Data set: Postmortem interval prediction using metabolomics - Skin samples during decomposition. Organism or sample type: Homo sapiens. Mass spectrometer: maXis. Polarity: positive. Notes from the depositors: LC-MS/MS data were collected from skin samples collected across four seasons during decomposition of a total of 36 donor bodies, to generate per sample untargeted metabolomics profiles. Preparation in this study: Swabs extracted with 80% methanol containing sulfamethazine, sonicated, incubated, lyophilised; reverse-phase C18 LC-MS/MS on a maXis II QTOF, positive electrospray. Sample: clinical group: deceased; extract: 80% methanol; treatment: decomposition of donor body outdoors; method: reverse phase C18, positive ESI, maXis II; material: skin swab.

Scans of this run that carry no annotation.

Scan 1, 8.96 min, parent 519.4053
235.129 100
111.077 30
226.086 29
177.134 27
98.983 23
90.057 22
189.166 22
245.162 21
138.075 20
213.168 18
236.134 18
179.110 18
123.056 17
133.106 16
143.108 16
458.379 16
517.428 16
338.073 15

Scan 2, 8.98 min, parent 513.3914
513.387 100
191.175 64
203.179 53
109.103 24
263.204 24
164.153 23
204.183 23
204.125 22
293.275 21
511.438 18
201.167 17
393.359 17
161.109 17
175.104 16
189.169 16
243.140 16
453.359 16
233.070 16

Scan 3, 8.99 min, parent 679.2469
365.136 100
337.108 62
365.090 40
366.141 32
677.481 16
658.480 14
366.107 14
307.193 13
109.027 12
161.089 12
663.459 12
337.051 11
283.241 11
165.100 11
398.342 11
661.499 11
243.099 10
381.336 10

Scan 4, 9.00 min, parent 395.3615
393.341 100
159.120 69
95.088 64
337.097 61
377.327 57
277.260 53
174.097 45
174.145 44
187.151 44
279.276 41
125.136 41
133.061 41
119.084 39
107.063 38
117.063 38
259.245 38
233.228 38
339.227 38

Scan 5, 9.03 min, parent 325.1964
325.200 100
268.086 9
266.998 8
177.116 8
279.176 8
193.140 7
167.065 6
282.285 5
323.208 5
146.925 3
321.889 3
280.210 2
225.201 2

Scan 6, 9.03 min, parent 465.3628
245.223 100
393.337 94
169.094 90
449.376 87
363.280 85
463.412 85
347.253 77
257.170 73
177.123 66
422.376 60
196.176 58
255.242 53
463.278 52
427.298 50
342.013 29
463.200 26
445.731 24
427.423 21

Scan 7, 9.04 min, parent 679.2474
365.132 100
337.110 86
366.137 32
338.115 23
663.479 17
677.486 17
663.434 14
281.158 12
339.119 12
677.440 12
199.154 11
313.273 11
676.559 10
375.197 10
199.175 10
664.431 9
426.312 9
195.131 9

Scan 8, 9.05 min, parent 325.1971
325.198 100
161.126 13
269.128 12
289.210 11
307.211 9
323.165 8
179.180 3

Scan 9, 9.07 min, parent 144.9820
144.981 100
121.970 76
123.960 10
131.956 4
122.040 2

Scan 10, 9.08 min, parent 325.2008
325.202 100
309.240 12
174.987 11
279.893 10
246.196 7
211.131 6

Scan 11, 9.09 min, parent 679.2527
365.132 100
337.103 50
365.076 19
366.142 17
338.104 17
677.426 10
424.364 8
367.181 7
427.369 7
338.054 6
355.286 6
383.139 6
545.366 6
355.263 6
633.461 6
233.175 5
407.367 5
663.228 5

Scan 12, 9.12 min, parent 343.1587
163.077 100
164.073 37
163.052 36
105.038 32
106.040 15
341.282 13
265.173 13
341.046 11
97.099 10
325.272 8
227.058 4

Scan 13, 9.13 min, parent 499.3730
173.125 100
247.952 91
351.282 81
306.786 77
257.235 74
215.101 70
216.107 62
497.340 55
243.097 38
277.885 36
483.451 33
479.398 30
381.260 20

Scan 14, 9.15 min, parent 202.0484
202.049 100
107.088 15
175.132 9

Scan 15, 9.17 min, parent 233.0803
233.083 100
151.093 16
152.054 3

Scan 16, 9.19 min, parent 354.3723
163.107 100
209.170 84
222.056 71
249.198 68
271.241 61
301.197 58
352.729 58
199.129 38
297.097 35
352.862 30

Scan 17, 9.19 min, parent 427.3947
409.377 100
278.254 79
95.078 78
135.124 76
243.193 72
147.109 70
411.377 64
309.181 63
263.246 61
163.086 60
174.138 60
160.116 57
137.137 56
409.422 56
289.233 55
273.260 51
240.265 50
203.175 49

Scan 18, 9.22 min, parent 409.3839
409.382 100
174.119 21
259.006 20
229.189 19
206.199 18
407.370 17
95.048 16
216.189 15
311.273 15
182.945 15
163.110 14
407.315 14
199.152 14
327.307 13
233.226 12
351.127 12
189.159 12
173.123 11

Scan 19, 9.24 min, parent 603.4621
319.187 100
601.447 29
365.143 26
317.171 19
320.196 19
601.482 17
601.408 17
320.173 15
365.083 15
447.271 15
188.147 13
337.080 12
175.135 11
318.170 11
237.155 11
290.248 10
320.234 10
544.447 10

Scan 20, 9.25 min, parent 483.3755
483.374 100
481.413 22
481.367 17
227.143 16
231.214 12
462.302 12
297.252 10
95.091 9
227.123 9
203.111 8
111.122 8
465.468 7
222.044 7
408.358 7
293.211 7
261.188 6
225.148 5
161.126 4

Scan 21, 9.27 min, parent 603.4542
319.186 100
603.457 83
320.185 28
320.200 26
366.139 21
365.143 18
81.025 14
439.307 11
601.437 11
261.100 10
317.173 9
373.239 9
244.154 9
596.984 9
391.284 9
345.253 8
247.157 8
217.181 8

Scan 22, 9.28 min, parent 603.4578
319.189 100
603.452 65
320.200 26
365.138 20
601.474 18
330.213 17
289.123 16
164.100 14
138.069 13
129.095 12
600.497 11
255.251 10
175.098 9
175.119 9
105.074 9
585.382 9
281.228 9
510.418 9

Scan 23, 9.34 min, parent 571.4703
411.368 100
568.544 25
412.380 20
151.109 19
273.048 19
262.143 18
309.230 17
321.232 17
411.312 16
169.131 16
550.553 16
337.107 15
261.099 14
127.084 14
163.101 13
229.177 13
261.129 13
299.255 12

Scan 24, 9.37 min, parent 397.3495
397.355 100
395.366 36
109.104 21
337.115 18
255.169 16
189.167 16
199.147 13
195.132 12
337.021 11
213.174 10
339.262 10
208.207 10
195.032 9
338.062 9
395.132 9
160.129 9
177.168 9
145.111 8

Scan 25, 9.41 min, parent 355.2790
355.279 100
273.148 26
353.197 16
339.250 16
279.199 15
353.267 15
311.179 12
245.170 9

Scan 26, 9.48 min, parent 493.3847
493.380 100
381.250 12
297.288 10
407.364 9
121.100 8
335.780 8
105.064 8
457.465 8
151.147 7
473.295 7
472.345 6
149.115 6
491.415 6
319.255 6
269.140 6
392.269 5
240.236 5
152.080 4

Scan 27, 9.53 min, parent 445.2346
445.229 100
443.318 27
389.156 20
107.088 19
152.113 19
138.133 17
201.168 17
177.171 16
418.386 16
299.067 14
327.306 14
106.073 14
110.106 14
443.385 13
331.334 13
149.128 12
442.321 12
161.134 11

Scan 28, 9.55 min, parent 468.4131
137.103 100
259.245 42
164.158 35
187.152 33
337.829 32
124.066 30
137.076 30
333.307 26
135.119 26
447.401 24
452.296 19
451.340 17
452.383 14
93.064 13
189.153 13

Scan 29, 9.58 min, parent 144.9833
144.985 100
121.965 61
103.955 18
131.958 8
123.867 5

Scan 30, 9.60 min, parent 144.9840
121.966 100
121.939 14
103.922 12
104.073 12
116.976 12
123.959 10
134.965 8

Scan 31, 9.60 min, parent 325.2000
325.203 100
323.218 12
307.202 10
109.066 7
265.142 6
95.081 6
158.967 5
262.896 3
267.231 3

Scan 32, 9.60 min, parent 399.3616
383.379 100
259.186 94
397.359 94
198.218 73
327.237 71
219.212 67
352.376 65
191.169 62
383.331 62
284.225 58
177.135 55
299.280 55
397.278 53
341.273 48
162.134 47
361.213 45

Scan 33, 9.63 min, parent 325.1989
325.201 100
216.877 11
183.075 11
213.047 10
223.141 7
203.167 3

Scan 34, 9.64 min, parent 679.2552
365.135 100
337.105 34
366.139 23
283.269 11
338.098 6
676.608 6
227.193 5
367.139 4
677.572 4
367.057 3
189.116 3
395.252 3
675.538 3
157.115 3
265.141 3
267.168 3
467.352 3
660.596 3

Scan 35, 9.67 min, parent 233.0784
190.896 100
204.160 82

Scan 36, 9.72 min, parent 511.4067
228.141 100
233.139 66
509.502 61
311.310 58
109.106 55
275.038 49
227.151 47
489.766 47
211.134 43
227.135 42
229.149 36
507.467 34
477.452 33
509.422 32
352.365 29
470.810 28
507.729 25
505.013 24

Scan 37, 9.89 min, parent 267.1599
249.115 100
227.990 88
265.135 83
163.097 76

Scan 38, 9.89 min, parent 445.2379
443.341 100
389.167 39
101.075 27
345.155 22
379.214 22
180.048 22
315.111 16
233.068 16
143.985 14
272.169 13
443.263 12
259.049 12
338.106 9

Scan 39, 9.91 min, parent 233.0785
190.896 100

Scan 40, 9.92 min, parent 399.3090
399.309 100
337.108 27
397.242 22
216.923 21
283.252 15
271.866 13
397.281 12
170.026 12
229.159 12
261.108 12
352.797 11
286.267 11
397.358 10

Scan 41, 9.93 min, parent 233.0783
231.129 100
184.900 75
214.118 55
190.109 43
172.868 30

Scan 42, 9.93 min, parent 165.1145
165.116 100
137.104 10
148.060 9
147.184 6
148.092 5
123.963 4

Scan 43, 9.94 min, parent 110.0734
110.073 100
109.074 26
110.044 17
110.318 8

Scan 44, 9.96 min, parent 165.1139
144.000 100
125.989 50
162.011 46
143.982 35
157.987 23
105.029 23
123.073 21
144.067 19
84.957 18
160.955 17
154.952 17
152.979 15
132.960 13
96.945 12
163.015 12

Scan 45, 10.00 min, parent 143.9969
121.964 100
116.972 65
144.000 55
133.973 49
131.972 41
122.016 41
114.950 30
131.959 29
138.989 26
104.009 24
84.956 24
122.971 22
105.010 22
117.963 19
125.966 18
134.953 10

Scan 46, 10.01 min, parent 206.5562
105.036 100
162.014 30
105.014 25
144.006 12
187.966 10
164.100 10
143.985 9
97.971 9
84.955 9
197.016 9
99.083 7
182.984 7
161.934 6
200.984 5
161.970 3
